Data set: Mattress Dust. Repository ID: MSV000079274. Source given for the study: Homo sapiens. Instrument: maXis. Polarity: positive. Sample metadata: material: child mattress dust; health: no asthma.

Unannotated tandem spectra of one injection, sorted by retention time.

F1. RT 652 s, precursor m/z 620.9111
144.074 / 11% | 166.088 / 7% | 177.109 / 7% | 188.103 / 5% | 620.912 / 100%

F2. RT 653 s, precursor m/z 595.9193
102.069 / 24% | 133.085 / 100% | 144.075 / 56% | 155.095 / 24% | 166.090 / 50% | 177.113 / 70% | 188.101 / 53% | 210.113 / 27% |
221.139 / 26% | 333.190 / 43% | 375.203 / 26% | 377.213 / 52% | 421.234 / 36%

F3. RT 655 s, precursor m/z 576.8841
133.084 / 12% | 144.075 / 10% | 333.190 / 7% | 576.883 / 100%

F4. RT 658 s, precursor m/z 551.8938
133.084 / 100% | 144.077 / 36% | 166.088 / 34% | 177.113 / 66% | 221.137 / 30% | 333.189 / 36% | 377.214 / 30% | 525.293 / 28%

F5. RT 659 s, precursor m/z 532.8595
133.087 / 13% | 144.077 / 13% | 166.088 / 19% | 177.111 / 24% | 377.206 / 13% | 378.226 / 11% | 526.292 / 11% | 532.860 / 100%
